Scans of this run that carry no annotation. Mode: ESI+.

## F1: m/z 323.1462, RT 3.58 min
strong (>30%): 323.1444
medium (5-30%): 80.1015 123.1141 124.0489 159.0638 163.0828 175.0826 189.0550 209.0658 219.1734 223.1288 224.0801 225.1496 248.1425 249.1518 276.0843 285.1954 287.1695 289.1808 301.1024 305.1414 306.2050

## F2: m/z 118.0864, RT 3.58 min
strong (>30%): 118.0859
medium (5-30%): 105.5241

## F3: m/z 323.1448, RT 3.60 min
strong (>30%): 323.1454
medium (5-30%): 95.0833 107.0530 123.1185 128.0707 131.0689 148.1220 163.1462 169.1238 179.0743 189.0932 211.1087 213.0541 247.0445 282.9874 287.1627 303.1584 304.1768 306.2084 307.1893 321.1673 321.1923

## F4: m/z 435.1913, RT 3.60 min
strong (>30%): 107.0500 177.0874 367.2467 381.0930 417.1800 418.1853 435.1893
medium (5-30%): 122.0445 163.1183 181.0509 183.1030 189.0932 208.1442 210.1105 249.1047 249.1330 253.1816 270.1087 324.1668 357.1381 378.8533 418.0462

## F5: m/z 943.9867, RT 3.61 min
strong (>30%): 181.1258 205.9902 314.1240 320.1315 330.1029 339.1172 346.0048 363.1780 391.0137 532.2439 566.2968 583.2006 628.3676 796.0027 941.3853 943.9852
medium (5-30%): 272.1021 338.1478 338.9452 428.1540 751.2051 905.2827

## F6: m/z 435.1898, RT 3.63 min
strong (>30%): 107.0494 121.0381 139.0803 161.0984 183.1405 249.1516 349.2105 417.1836 419.1969 435.1908
medium (5-30%): 93.0434 183.1136 203.0307 239.1257 255.0507 257.1440 259.0793 263.1202 288.0964 363.1664 394.0382 394.2198

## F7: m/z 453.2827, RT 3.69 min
strong (>30%): 149.1278 165.0971 193.0861 380.3717 394.9073 419.1364 433.2617 435.1354 451.2649 453.2791
medium (5-30%): 109.1031 153.0839 182.0555 183.9999 231.1277 246.1362 276.2000 359.2188 364.3839 401.2413 416.9944 451.1905

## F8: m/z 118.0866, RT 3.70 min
strong (>30%): 118.0853
medium (5-30%): 108.0157

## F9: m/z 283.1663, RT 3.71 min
strong (>30%): 107.0501 189.1281 265.2466 283.1705
medium (5-30%): 108.0508 118.0760 121.0648 123.0789 145.0749 147.0763 167.0671 181.1206 190.1269 197.1038 205.0783 207.1045 212.0804 222.1205 225.1199 239.1414 242.0954 253.9981

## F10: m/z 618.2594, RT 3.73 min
strong (>30%): 108.0508 118.0868 153.0937 197.0758 209.0802 231.1519 261.0736 265.1461 266.1538 273.1295 284.1624 304.0902 350.0843 434.1599 447.2089 477.3156 497.0817 527.3252 615.2300 615.2672 615.3571 618.2598

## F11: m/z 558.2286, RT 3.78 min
strong (>30%): 120.0150 133.0243 137.0599 140.0692 141.0735 165.0689 167.0712 213.1702 223.0338 240.0398 259.1628 290.9888 315.1325 324.9369 335.0915 363.1742 411.1772 466.0646 487.2911 511.2397 524.3076 545.1534

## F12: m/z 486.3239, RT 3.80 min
strong (>30%): 153.0864 179.0664 188.0859 191.1133 193.0529 228.9538 231.0612 245.1361 249.1111 259.0508 267.1666 279.2112 280.1654 293.1733 313.2193 341.0566 360.0858 395.2549 413.2963 427.2127 451.2706 484.2400

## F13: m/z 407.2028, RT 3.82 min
strong (>30%): 125.0962 143.1063 150.0785 151.0347 179.0983 185.0801 190.0650 190.1226 196.0169 247.1603 251.1275 263.1592 331.2129 351.2161 370.1402 371.1850 374.1899 388.2280 389.2157 391.2420 405.2452 407.2089

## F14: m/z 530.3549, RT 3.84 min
strong (>30%): 103.0718 118.0825 129.0942 133.1000 134.0926 182.0931 191.1106 199.1549 205.1467 279.1682 297.1899 303.1512 343.0974 345.1403 368.0932 433.2494 445.2900 512.1979 520.0107 527.7822 528.2572 530.3534

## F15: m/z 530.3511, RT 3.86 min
strong (>30%): 85.0671 95.0853 109.0844 114.0924 153.0914 190.0952 201.0530 229.1465 267.1343 267.1570 347.0856 365.2193 373.0680 429.0845 429.2327 431.1458 472.1227 476.2958 479.3419 515.2437 516.8107 530.3506

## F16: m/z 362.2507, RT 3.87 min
strong (>30%): 99.0472 105.0306 111.0448 135.1167 143.1040 151.0420 163.0751 167.0716 177.0954 189.1098 192.0737 217.1564 245.1455 281.1780 283.0967 297.1660 309.1691 325.1987 327.2180 343.2226 343.9669 345.1662

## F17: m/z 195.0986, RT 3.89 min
strong (>30%): 89.0604 109.0678 118.0912 151.0958 151.1251 155.0679 160.9902 163.0347 177.1219

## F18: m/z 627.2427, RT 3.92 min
strong (>30%): 209.0795 609.2509
medium (5-30%): 121.0671 151.0474 175.1116 182.0582 192.0709 209.1005 218.1594 223.1349 263.0819 293.0714 313.0928 321.0749 323.1013 357.1421 386.2213 501.9781 511.2310 541.3405 575.3830 579.2232

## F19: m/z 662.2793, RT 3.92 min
strong (>30%): 106.0414 137.0607 149.0574 167.0705 177.0549 181.0547 191.0682 191.0997 209.0821 217.0802 311.1506 347.1227 351.2161 377.2031 401.1259 417.1482 425.2060 456.1658 459.1426 499.0740 517.2310 578.5823

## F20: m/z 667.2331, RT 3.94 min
strong (>30%): 97.0610 123.0789 140.0739 182.0474 189.1234 199.0763 208.0009 231.0764 233.1449 234.1629 236.7649 335.2263 337.0997 431.1705 455.0285 460.2721 618.1940 636.1105 647.0824 667.2313
medium (5-30%): 163.0727 183.1165

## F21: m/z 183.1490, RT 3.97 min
strong (>30%): 123.0810 156.1357 159.9676 165.0891 183.1455
medium (5-30%): 94.0818 97.9659 113.9628 125.0939 125.9893 141.9599 157.1425 160.9724 164.0768 167.1056

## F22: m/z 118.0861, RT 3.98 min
strong (>30%): 118.0868
medium (5-30%): 99.0135

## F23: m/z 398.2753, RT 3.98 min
strong (>30%): 95.0464 147.1023 165.1251 177.1270 191.0995 192.0983 207.0958 209.1175 224.0919 235.0762 261.1828 265.8814 274.0994 299.6932 315.1995 343.2554 344.2394 398.2705
medium (5-30%): 181.0536 197.0479 315.0901 347.1816

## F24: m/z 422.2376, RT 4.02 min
strong (>30%): 151.0736 167.0670 199.0941 208.0724 217.1079 227.1279 233.0719 237.0522 243.1273 245.1390 246.1391 251.1702 267.0723 268.1226 269.1848 282.1436 385.2191 386.2209 387.2026 389.2545 395.2823 402.2467

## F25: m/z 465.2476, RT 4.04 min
strong (>30%): 125.0983 167.1133 177.0767 209.0801 212.0715 213.1179 219.1027 229.1101 238.1768 245.1390 247.0882 268.0282 268.1161 291.1243 321.0959 343.1227 413.2152 418.1354 419.2337 437.1429 449.2686 463.2811

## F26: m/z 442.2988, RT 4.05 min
strong (>30%): 97.1060 113.0627 121.0363 127.0783 133.0815 181.9159 193.1025 197.1176 199.1491 209.1578 227.1285 242.0891 247.0695 253.0673 261.1121 279.1513 326.9969 344.2210 357.2244 409.1681 440.2783 442.3049

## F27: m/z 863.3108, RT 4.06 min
strong (>30%): 206.0872 312.1259 567.1532 861.3010 863.3150
medium (5-30%): 181.0428 207.0958 252.1353 264.0434 294.0861 440.0656 441.1505 473.2451 493.2110 519.1628 594.2652 651.2351 679.3266 711.2416 824.2410 830.3533 860.4194

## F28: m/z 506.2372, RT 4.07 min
strong (>30%): 309.1485 310.1577
medium (5-30%): 119.0891 123.1163 127.1097 137.0647 161.0961 185.0963 188.0968 202.1029 208.0697 223.0695 231.1217 235.0774 240.0829 245.1392 247.9327 252.0754 309.9139 452.3016 474.9689 503.2525

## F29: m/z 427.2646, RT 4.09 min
strong (>30%): 427.2673
medium (5-30%): 121.0977 140.0695 147.1150 183.0951 202.1030 224.1309 229.1436 261.1188 266.9070 269.1461 284.0421 284.1526 327.6986 328.1846 335.1828 392.2101 392.7339 394.8009 395.2829 417.1570 425.2638

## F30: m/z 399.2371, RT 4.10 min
strong (>30%): 177.0267 187.0966 205.1240 213.1211 220.1046 293.1429 295.1955 384.2199 387.3239 399.2349
medium (5-30%): 105.0917 111.0784 115.9622 155.0654 157.0895 189.1274 198.1295 322.1196 332.1000 343.2558 359.2642 383.1607

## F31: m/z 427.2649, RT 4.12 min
strong (>30%): 202.1087 425.2563 427.2632
medium (5-30%): 127.0740 163.0525 169.0878 171.0944 181.1608 227.1348 231.1007 233.1147 248.1928 261.1509 280.1923 375.2522 377.2354 390.1263 391.2540 393.2895 413.2521 416.1344 425.2062

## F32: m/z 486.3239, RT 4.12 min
strong (>30%): 117.0895 124.0889 167.1058 182.0904 183.1047 189.1317 215.1370 245.0989 271.0992 283.1683 317.2077 323.1801 331.1949 341.2038 411.3147 423.1591 445.2398 457.1132 469.6769 484.2477 484.2946 486.3263

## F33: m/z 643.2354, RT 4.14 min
strong (>30%): 137.0552 167.0782 168.1119 181.0536 190.0677 191.0685 209.0831 216.0796 225.0764 231.0718 285.0310 330.1572 347.0891 350.1364 351.1116 357.1757 388.1456 417.1465 418.1031 453.0671 523.7296 643.2383

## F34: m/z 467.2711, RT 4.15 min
strong (>30%): 111.1202 115.0776 121.0395 139.0804 153.0495 171.0683 190.1143 213.1209 217.1475 219.1842 265.1429 273.1590 277.1787 293.1346 338.1113 387.1319 388.8822 431.2668 449.2625 450.2070 450.2703 467.2761

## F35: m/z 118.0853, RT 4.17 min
strong (>30%): 116.9619 117.0737 118.0871

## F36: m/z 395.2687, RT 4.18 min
strong (>30%): 118.0860
medium (5-30%): 119.0904 131.0894 137.0599 141.0543 143.0873 151.0395 197.1233 223.0941 247.1508 250.2828 278.1924 279.0984 284.0653 308.0340 328.9987 351.1378 354.3561 359.1886 375.2904 379.2598 393.2498

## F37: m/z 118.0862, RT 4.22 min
strong (>30%): 118.0851
medium (5-30%): 80.9453

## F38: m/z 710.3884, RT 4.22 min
strong (>30%): 278.1902 279.1958
medium (5-30%): 117.0673 161.0583 165.1252 189.0524 191.0890 192.0847 217.0773 233.1314 234.1416 277.2153 277.7981 281.1180 320.0428 353.2719 387.0735 401.1578 431.1912 472.1313 575.2828 691.4689

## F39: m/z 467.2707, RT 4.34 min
strong (>30%): 133.0955 137.0973 139.1134 140.0681 154.1238 157.0995 161.0559 189.0580 207.1362 238.9541 331.1987 342.1115 397.2498 401.2257 413.2159 432.2861 447.1295 449.2579 450.2666 451.3303 465.2474 467.2738

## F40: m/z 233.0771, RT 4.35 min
strong (>30%): 111.0386 137.0926 155.0679 161.0760 173.0789 197.0202 209.0948 217.1116 217.1360 218.0861 220.1754
medium (5-30%): 138.9094 202.8611

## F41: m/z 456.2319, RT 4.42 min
strong (>30%): 456.2291
medium (5-30%): 99.0393 175.0986 181.0833 195.0969 211.0903 215.0992 233.0905 237.1078 239.0863 240.0955 246.1396 256.0523 266.1833 267.1085 275.0815 298.1814 333.2060 401.1979 423.2628 437.2186 441.2181

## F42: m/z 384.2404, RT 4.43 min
strong (>30%): 90.9786 97.0631 115.0991 121.0825 133.0611 141.0899 153.0595 162.9891 175.1407 205.0586 245.1395 253.1436 266.0861 278.0635 305.0829 307.0861 311.1439 332.2306 341.1011 352.2230 364.1831 367.1215

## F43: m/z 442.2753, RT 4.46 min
strong (>30%): 99.0424 117.0933 139.0408 140.0670 149.1062 164.1154 171.1206 183.1006 209.1036 227.1710 253.1122 275.0751 291.0978 300.1586 309.0751 324.1353 380.1204 389.2633 391.2426 405.1338 405.2178 409.2615

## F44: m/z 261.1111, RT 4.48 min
strong (>30%): 120.0435 181.1261 214.9068 239.0924 261.1101
medium (5-30%): 143.1041 154.1929 169.0801
weak (<5%): 152.8776

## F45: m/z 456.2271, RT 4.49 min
strong (>30%): 291.0670 456.2278
medium (5-30%): 107.0860 114.0925 157.0994 165.0512 179.1091 179.1436 190.9843 211.0887 235.1770 248.1583 267.1278 281.8685 305.0827 307.1138 339.0956 393.2303 402.3014 403.2310 429.1957 453.1817

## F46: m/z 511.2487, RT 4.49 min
strong (>30%): 195.0996 511.2515
medium (5-30%): 121.0605 148.0810 206.9644 217.1330 217.1594 233.0752 233.1238 305.1729 319.1863 323.1943 377.1299 377.2180 415.3156 429.2211 440.2497 460.2211 477.1964 492.2055 508.3361 509.3192

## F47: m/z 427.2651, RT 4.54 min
strong (>30%): 99.0471 105.0651 125.0940 133.0656 139.1085 143.1087 155.1346 233.1752 239.1670 248.2083 256.8701 293.2142 357.0911 360.9313 382.0290 383.1682 387.2056 393.1946 394.2162 395.2866 409.2608 425.2180

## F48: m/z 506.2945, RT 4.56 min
strong (>30%): 83.0513 109.0615 125.0962 171.1084 182.1180 195.0633 209.1128 227.1315 228.1334 229.1313 239.0921 269.0676 275.1735 296.1284 297.1658 301.1614 313.1172 447.2467 455.2489 471.2613 487.2560 498.5021

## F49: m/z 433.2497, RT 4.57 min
strong (>30%): 85.0634 95.0504 97.0394 123.0414 127.0783 150.0687 153.1060 177.0556 193.1275 209.0975 227.1279 229.1434 245.1463 249.1302 267.1959 335.0660 370.1974 397.2374 397.3008 415.2293 431.2462 433.2489

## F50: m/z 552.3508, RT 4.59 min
strong (>30%): 533.5109 552.3586
medium (5-30%): 75.9457 140.0709 167.0749 175.0932 181.1260 213.1530 219.0647 247.0791 258.0824 272.1744 273.2118 289.1978 293.1360 307.2026 328.1953 339.2090 522.8660 526.3445 532.3452 550.3646

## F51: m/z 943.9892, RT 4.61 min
strong (>30%): 168.0734 253.1847 264.0793 269.0515 271.7385 295.0964 317.2042 330.1467 360.1540 362.2206 377.1570 393.2107 455.2960 457.1600 467.2202 486.6687 522.2799 535.3492 540.8043 830.3488 831.6381 943.9827

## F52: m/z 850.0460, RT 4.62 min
strong (>30%): 131.0531 131.0850 173.0842 175.9862 207.0633 225.0932 236.9608 266.1054 269.2309 359.9428 395.0814 404.8934 433.0800 445.1308 459.2068 489.0793 504.3105 579.1852 618.3773 808.0029 833.1006 846.4944

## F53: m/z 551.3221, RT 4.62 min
strong (>30%): 101.0215 115.9580 132.1089 147.1174 180.0788 204.0804 231.1370 245.1986 259.0703 279.1252 279.2813 280.1557 290.2127 323.2659 334.1464 389.7102 498.2530 501.3194 548.3334 549.1483 549.2737 549.3632

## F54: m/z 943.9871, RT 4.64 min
strong (>30%): 137.0623 267.1408 284.9037 285.1084 311.1647 340.1397 449.0777 486.0154 508.2196 516.0157 562.3447 565.6825 611.3185 617.3099 659.0105 723.7610 869.5117 941.2885 941.4776 943.9913
medium (5-30%): 295.7866 635.6847

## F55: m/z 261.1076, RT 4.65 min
strong (>30%): 177.9562 199.1689 216.0943 241.1006 242.0893 242.1790 243.1638
medium (5-30%): 127.1098

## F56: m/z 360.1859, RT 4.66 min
strong (>30%): 105.0349 119.1087 122.0907 143.0992 155.1050 161.1012 163.0786 165.1227 168.0759 183.1165 189.1207 221.1794 223.9314 271.1718 279.1483 306.9221 307.1799 328.1773 341.2000 343.1747 343.2446 345.2400

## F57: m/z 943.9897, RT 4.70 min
strong (>30%): 280.0855 335.1397 943.9836
medium (5-30%): 183.1057 187.1166 207.0644 221.0847 227.1346 241.1745 425.1935 434.2138 468.3032 529.1619 554.1094 590.2018 592.3528 612.3261 616.3022 655.2187 747.2439 767.4082 793.6994

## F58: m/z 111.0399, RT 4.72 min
strong (>30%): 88.0214 98.5107 99.5145 99.5278 111.0414
medium (5-30%): 97.0237

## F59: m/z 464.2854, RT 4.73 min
strong (>30%): 83.0459 119.0847 132.1156 133.0678 171.0656 211.1202 225.0989 227.1262 237.0750 241.1413 242.1573 245.1453 259.0667 259.1627 298.1397 398.2205 401.1734 409.2003 429.2511 440.6622 448.2814 462.2870

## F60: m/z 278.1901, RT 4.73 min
strong (>30%): 92.0548 156.1911 178.0834 247.1195 278.1907
medium (5-30%): 117.0672 132.0402 150.0248 164.9336 166.0921 184.0726 195.1383 255.9183 264.0757

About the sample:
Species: Homo sapiens
Instrument: maXis
Treatment: personal products resumed
Time: week 9
Method: C18 positive ESI, maXis Q-TOF
Clinical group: healthy
Material: skin swab, Foot
Title: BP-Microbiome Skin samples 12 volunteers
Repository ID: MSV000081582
